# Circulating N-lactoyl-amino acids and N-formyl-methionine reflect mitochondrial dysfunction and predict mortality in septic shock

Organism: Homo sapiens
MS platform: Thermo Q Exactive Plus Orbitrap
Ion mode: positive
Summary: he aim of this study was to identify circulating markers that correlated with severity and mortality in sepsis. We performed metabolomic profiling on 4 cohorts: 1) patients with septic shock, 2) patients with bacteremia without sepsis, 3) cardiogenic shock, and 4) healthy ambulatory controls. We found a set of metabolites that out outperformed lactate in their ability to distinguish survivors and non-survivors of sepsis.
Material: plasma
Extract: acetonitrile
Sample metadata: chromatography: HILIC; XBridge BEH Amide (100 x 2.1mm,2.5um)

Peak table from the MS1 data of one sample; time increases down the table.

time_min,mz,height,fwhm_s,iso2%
6.35,228.096,3.0e5,5,-
6.35,323.133,2.6e5,5,-
6.35,206.114,2.3e5,5,-
6.35,258.110,2.2e5,6,-
6.35,185.033,2.0e5,7,-
6.35,379.150,2.0e5,5,-
6.35,346.009,1.7e5,8,-
6.35,217.155,1.4e5,10,-
6.35,263.088,1.4e5,7,-
6.35,301.151,1.3e5,5,-
6.35,209.073,1.1e5,7,-
6.35,374.129,1.0e5,4,-
6.35,214.059,1.0e5,6,-
6.35,261.077,9.6e4,6,-
6.35,249.046,8.5e4,6,-
6.35,81.045,8.4e4,23,-
6.35,282.106,8.4e4,6,-
6.35,367.991,8.1e4,7,-
6.35,395.117,8.0e4,10,-
6.37,393.120,1.3e6,10,-
6.37,274.140,4.6e5,6,-
6.37,260.124,4.5e5,6,-
6.37,255.134,3.1e5,5,-
6.37,359.124,2.2e5,12,-
6.37,194.033,2.1e5,10,-
6.37,264.090,1.7e5,8,-
6.37,157.074,1.6e5,13,-
6.37,111.055,1.3e5,22,-
6.37,178.108,1.3e5,5,-
6.37,84.081,1.2e5,22,-
6.37,386.124,8.1e4,11,-
6.39,102.091,1.6e6,17,-
6.39,162.113,1.5e6,20,-
6.39,171.169,9.9e5,20,-
6.39,274.910,6.6e5,10,-
6.39,124.087,4.0e5,23,-
6.39,263.124,3.7e5,7,-
6.39,318.900,3.2e5,7,-
6.39,340.882,2.7e5,7,-
6.39,76.076,1.2e5,22,-
6.39,356.913,1.1e5,6,-
6.39,95.060,1.0e5,16,-
6.39,446.846,9.2e4,6,-
6.39,424.864,6.8e4,7,-
6.41,279.056,1.8e5,6,-
6.41,257.062,1.3e5,7,-
6.41,246.080,9.2e4,12,-
6.41,250.892,8.8e4,7,-
6.41,188.176,8.3e4,16,-
6.41,304.162,7.9e4,5,-
6.43,213.048,6.6e5,7,-
6.43,624.183,5.4e5,7,12
6.43,257.074,4.7e5,7,-
6.43,235.030,2.3e5,6,-
6.43,290.600,1.9e5,10,-
6.43,257.012,1.4e5,6,-
6.43,232.129,1.4e5,6,-
6.43,646.165,9.6e4,5,-
6.43,285.120,7.9e4,10,-
6.43,306.067,7.1e4,5,-
6.46,262.104,5.1e5,12,-
6.46,349.111,3.4e5,5,-
6.46,284.086,1.9e5,9,-
6.46,580.193,1.7e5,7,-
6.46,145.061,1.2e5,8,-
6.46,312.595,8.4e4,7,-
6.46,305.146,8.3e4,5,-
6.46,245.113,8.3e4,6,-
6.46,365.085,7.9e4,5,-
6.48,360.150,3.9e5,13,-
6.48,259.140,2.7e5,7,-
6.48,281.122,1.7e5,5,-
6.50,346.020,5.9e5,6,-
6.50,145.097,1.9e5,5,-
6.50,368.002,1.7e5,5,-
6.50,484.158,9.5e4,6,-
6.50,98.071,6.9e4,19,-
6.52,372.190,1.3e6,11,-
6.52,298.053,8.7e5,6,9
6.52,365.203,4.5e5,6,-
6.52,329.157,4.3e5,5,-
6.52,102.055,3.9e5,13,-
6.52,204.913,3.5e5,5,-
6.52,171.076,1.9e5,20,-
6.52,93.065,1.9e5,23,-
6.52,371.223,1.8e5,6,-
6.52,125.071,1.7e5,19,-
6.52,100.112,1.7e5,19,-
6.52,133.061,1.5e5,11,-
6.52,348.070,1.3e5,17,-
6.52,337.153,1.2e5,12,-
6.52,90.055,1.1e5,23,-
6.52,214.032,1.1e5,6,-
6.52,346.844,1.0e5,7,-
6.52,166.916,9.9e4,8,-
6.52,219.098,7.9e4,7,-
6.52,108.056,7.1e4,19,-
6.52,314.096,7.0e4,8,-
6.54,118.086,1.5e6,19,-
6.54,137.983,1.3e6,5,-
6.54,132.066,1.3e6,6,-
6.54,191.103,1.1e6,8,-
6.54,132.077,9.8e5,19,-
6.54,382.837,9.7e5,5,-
6.54,84.044,8.4e5,12,-
6.54,183.965,8.1e5,6,-
6.54,257.933,6.3e5,4,-
6.54,274.092,6.2e5,6,-
6.54,284.870,6.0e5,7,-
6.54,238.092,5.5e5,6,-
6.54,247.093,4.8e5,6,-
6.54,240.906,4.5e5,5,-
6.54,502.786,3.8e5,5,-
6.54,435.017,3.5e5,6,-
6.54,176.067,3.5e5,8,-
6.54,189.087,3.4e5,7,-
6.54,454.156,3.3e5,5,-
6.54,205.118,3.2e5,18,-
6.54,157.061,3.1e5,20,-
6.54,286.104,3.1e5,7,-
6.54,144.934,3.1e5,6,-
6.54,205.082,2.8e5,6,-
6.54,413.035,2.7e5,5,-
6.54,175.083,2.7e5,8,-
6.54,106.050,2.7e5,6,-
6.54,217.082,2.7e5,7,-
6.54,114.055,2.6e5,6,-
6.54,264.884,2.6e5,5,-
6.54,317.056,2.5e5,22,-
6.54,371.187,2.4e5,11,-
6.54,278.862,2.3e5,5,-
6.54,377.881,2.2e5,4,-
6.54,309.129,2.1e5,6,-
6.54,172.072,2.1e5,19,-
6.54,158.913,2.0e5,5,-
6.54,456.998,1.8e5,6,-
6.54,319.111,1.6e5,6,-
6.54,149.056,1.6e5,10,-
6.54,384.832,1.6e5,5,-
6.54,85.040,1.6e5,23,-
6.54,70.065,1.5e5,6,-
6.54,203.103,1.5e5,6,-
6.54,192.050,1.5e5,6,-
6.54,250.038,1.1e5,5,-
6.54,135.096,1.0e5,19,-
6.54,204.123,9.7e4,19,-
6.54,375.187,9.2e4,7,-
6.54,675.246,8.4e4,8,-
6.54,91.054,8.1e4,23,-
6.54,136.062,7.7e4,18,-
6.54,332.145,6.9e4,10,-
6.56,74.097,6.7e5,20,-
6.56,292.103,5.1e5,6,-
6.56,292.114,4.0e5,6,-
6.56,241.070,2.9e5,8,-
6.56,656.201,2.8e5,6,-
6.56,144.982,2.3e5,12,-
6.56,88.039,1.8e5,6,-
6.56,622.736,1.6e5,5,-
6.56,146.980,1.3e5,10,-
6.56,634.219,1.2e5,5,-
6.56,398.811,1.1e5,5,-
6.56,651.245,9.6e4,5,-
6.58,231.098,4.3e5,5,-
6.58,75.055,3.7e5,19,-
6.58,306.852,2.8e5,8,-
6.58,524.769,1.5e5,6,-
6.58,230.116,1.4e5,7,-
6.58,426.801,1.4e5,6,-
6.58,180.894,1.3e5,8,-
6.58,374.130,1.2e5,8,-
6.58,310.113,1.0e5,4,-
6.58,97.040,1.0e5,20,-
6.58,128.071,1.0e5,20,-
6.58,363.223,9.5e4,8,-
6.58,681.204,9.3e4,11,-
6.58,72.081,7.5e4,20,-
6.58,261.108,6.8e4,7,-
6.60,180.088,6.1e5,6,-
6.60,270.885,1.2e5,5,-
6.62,122.081,8.6e5,6,-
6.62,178.059,5.8e5,4,-
6.62,168.946,2.3e5,4,-
6.62,234.918,2.1e5,4,-
6.62,144.928,1.8e5,5,-
6.64,302.135,9.5e5,6,-
6.64,162.076,4.7e5,5,-
6.64,221.077,4.2e5,7,-
6.64,286.140,3.5e5,6,-
6.64,365.174,3.1e5,5,-
6.64,259.140,2.6e5,4,-
6.64,243.059,1.0e5,7,-
6.64,132.102,8.4e4,22,-
6.64,113.071,8.4e4,22,-
6.66,159.076,1.2e6,7,-
6.66,255.134,4.2e5,4,-
6.66,88.038,3.8e5,6,-
6.66,124.037,3.1e5,12,-
6.66,86.060,3.0e5,7,-
6.66,205.082,2.3e5,19,-
6.66,351.014,2.2e5,4,-
6.66,127.050,1.9e5,4,-
6.68,129.066,1.1e6,6,-
6.68,143.082,7.7e5,7,-
6.68,349.017,5.5e5,24,-
6.68,78.768,3.8e5,14,-
6.70,351.151,1.6e6,6,-
6.70,73.452,9.3e5,3,-
6.70,86.060,8.4e5,6,-
6.70,146.044,5.6e5,6,-
6.70,295.855,3.4e5,8,-
6.70,292.762,3.4e5,6,-
6.70,73.399,3.4e5,5,-
6.70,73.524,3.2e5,6,-
6.70,74.060,2.6e5,9,-
6.70,75.945,2.4e5,8,-
6.70,134.045,2.4e5,9,-
6.70,73.398,2.1e5,5,-
6.70,217.082,1.6e5,12,-
6.71,331.547,1.6e6,5,-
6.71,991.120,1.5e6,5,-
6.71,166.026,1.5e6,5,-
6.71,665.075,1.3e6,5,-
6.71,73.273,1.2e6,7,-
6.71,349.055,1.2e6,5,-
6.71,287.055,1.1e6,6,-
6.71,371.075,1.0e6,6,-
6.71,175.031,8.2e5,6,-
6.71,627.128,7.0e5,5,-
6.71,339.036,5.4e5,8,-
6.71,82.759,4.6e5,6,-
6.71,328.082,4.6e5,5,-
6.71,77.800,4.2e5,6,-
6.71,826.603,4.1e5,5,-
6.71,187.041,3.6e5,5,-
6.71,676.047,2.3e5,7,-
6.71,73.563,2.2e5,5,-
6.71,101.047,2.1e5,5,-
6.71,141.066,1.2e5,10,-
6.73,683.065,7.5e5,6,-
6.73,429.011,4.1e5,8,-
6.73,307.114,3.8e5,9,-
6.73,101.071,2.5e5,21,-
6.73,140.002,2.1e5,7,-
6.73,176.055,1.9e5,8,-
6.73,85.076,1.8e5,13,-
6.75,507.055,7.3e5,6,-
6.75,429.023,5.5e5,13,-
6.75,83.060,3.5e5,18,-
6.75,369.001,3.1e5,5,-
6.75,975.152,2.0e5,8,-
6.77,315.105,9.8e5,8,-
6.77,393.057,3.5e5,9,-
6.77,357.019,1.6e5,3,-
6.77,317.065,1.5e5,9,-
6.77,181.028,1.4e5,5,-
6.79,464.192,1.0e6,8,-
6.79,332.057,6.6e5,17,-
6.79,104.992,5.4e5,12,-
6.79,375.009,5.4e5,15,-
6.79,203.139,4.4e5,11,-
6.79,314.891,2.7e5,9,-
6.79,337.124,1.2e5,3,-
6.79,462.176,1.2e5,16,-
6.79,937.207,8.1e4,6,-
6.81,132.077,3.1e5,6,-
6.81,629.153,2.4e5,9,-
6.81,268.103,2.1e5,7,-
6.81,264.119,1.6e5,13,-
6.81,344.015,1.2e5,14,-
6.81,358.179,9.5e4,12,-
6.81,420.163,8.3e4,5,-
6.81,732.730,8.0e4,7,-
6.81,81.045,7.8e4,120,-
6.83,80.050,3.7e5,86,-
6.83,266.160,2.2e5,6,-
6.83,315.020,1.8e5,8,-
6.83,188.176,9.5e4,85,-
6.83,668.102,7.8e4,7,-
6.83,364.142,7.8e4,12,-
6.85,407.214,3.0e5,7,-
6.85,315.264,1.9e5,7,-
6.85,351.013,1.8e5,15,-
6.85,192.050,1.3e5,12,-
6.85,336.140,8.6e4,7,-
6.85,277.104,8.1e4,4,-
6.85,651.134,7.8e4,11,-
6.87,323.181,9.2e5,5,-
6.87,473.149,8.7e5,6,-
6.87,451.167,4.6e5,5,-
6.87,329.201,3.6e5,6,-
6.87,451.203,3.2e5,7,-
6.87,282.058,3.1e5,7,-
6.87,359.044,2.6e5,26,-
6.87,346.020,2.2e5,18,-
6.87,403.084,1.7e5,5,-
6.87,367.207,1.6e5,6,-
6.87,256.300,1.2e5,104,-
6.87,298.052,9.9e4,14,-
6.87,689.082,9.6e4,12,-
6.87,198.037,9.2e4,32,-
6.87,127.050,9.2e4,18,-
6.87,175.071,8.2e4,8,-
6.87,176.067,7.5e4,22,-
6.87,370.999,7.1e4,16,-
6.87,727.029,7.1e4,5,-
6.87,731.729,6.8e4,8,-
6.89,118.086,1.6e6,245,-
6.89,346.010,1.5e6,25,-
6.89,337.197,1.2e6,6,-
6.89,191.103,8.8e5,48,-
6.89,343.217,5.8e5,6,-
6.89,177.087,5.7e5,75,-
6.89,114.092,5.0e5,80,-
6.89,351.213,4.1e5,5,-
6.89,317.056,3.5e5,220,-
6.89,124.087,3.1e5,84,-
6.89,357.233,2.3e5,5,-
6.89,162.076,2.0e5,511,-
6.89,176.103,1.7e5,34,-
6.89,263.088,1.7e5,6,-
6.89,171.077,1.5e5,46,-
6.89,396.990,1.4e5,13,-
6.89,243.145,1.4e5,7,-
6.89,215.016,1.2e5,13,-
6.89,434.225,9.4e4,7,-
6.89,276.196,8.4e4,315,-
6.89,175.090,8.2e4,14,-
6.89,203.103,8.1e4,16,-
6.89,104.107,6.8e4,56,-
6.91,130.050,1.4e6,46,-
6.91,132.077,4.2e5,41,-
6.91,450.158,3.0e5,5,-
6.91,241.070,2.6e5,22,-
6.91,347.018,2.1e5,24,-
6.91,419.177,2.0e5,8,-
6.91,342.189,1.4e5,5,-
6.91,428.176,1.3e5,5,-
6.91,451.005,1.1e5,61,-
6.91,320.109,1.1e5,6,-
6.91,381.026,8.7e4,13,-
6.91,159.113,8.2e4,47,-
6.91,171.113,7.7e4,211,-
6.93,350.229,2.3e5,7,-
6.93,365.105,8.5e4,6,-
6.93,472.986,7.8e4,55,-
6.95,232.141,5.8e5,7,-
6.95,522.203,2.6e5,8,-
6.95,356.249,9.0e4,7,-
6.97,301.170,1.4e6,7,-
6.97,527.158,2.8e5,7,-
6.97,331.147,1.4e5,10,-
6.97,249.072,1.3e5,8,-
6.97,300.167,9.9e4,7,-
6.97,543.132,8.0e4,5,-
6.97,325.113,7.4e4,7,-
6.99,239.139,5.6e5,7,-
6.99,359.124,1.6e5,69,-
6.99,257.074,1.5e5,40,-
6.99,332.193,1.3e5,6,-
6.99,131.053,9.0e4,47,-
6.99,430.162,8.9e4,68,-
6.99,306.094,6.9e4,6,-
7.01,110.071,7.1e5,41,-
7.01,436.143,1.1e5,5,-
7.01,466.215,8.2e4,9,-
7.01,166.108,7.4e4,9,-
7.03,219.134,6.4e5,6,-
7.03,255.134,6.1e5,7,-
7.03,319.161,1.5e5,12,-
7.03,318.177,1.1e5,10,-
7.05,315.186,1.2e6,6,-
7.05,291.155,3.9e5,6,-
7.05,243.109,2.5e5,21,-
7.05,297.175,1.5e5,9,-
7.05,314.182,7.6e4,6,-
7.07,306.977,7.7e4,15,-
7.09,263.013,8.3e5,18,8
7.09,278.987,3.9e5,16,12
7.09,284.995,2.0e5,19,-
7.09,322.077,1.4e5,6,-
7.11,169.058,1.2e5,35,-
7.11,504.180,8.8e4,5,-
7.11,168.946,8.7e4,69,-
7.11,142.027,7.7e4,39,-
7.11,291.166,6.9e4,5,-
7.14,128.954,8.4e5,44,-
7.14,304.162,6.7e5,8,-
7.14,164.921,1.1e5,68,-
7.14,305.146,6.9e4,10,-
7.16,144.102,5.7e5,6,-
7.16,84.081,1.7e5,18,-
7.16,226.116,1.6e5,13,-
7.16,132.102,1.4e5,30,-
7.16,266.161,8.9e4,9,-
7.16,255.047,7.9e4,19,-
7.18,204.134,8.0e5,10,-
7.18,148.061,3.7e5,21,-
7.18,109.060,3.1e5,20,-
7.18,93.065,3.1e5,26,-
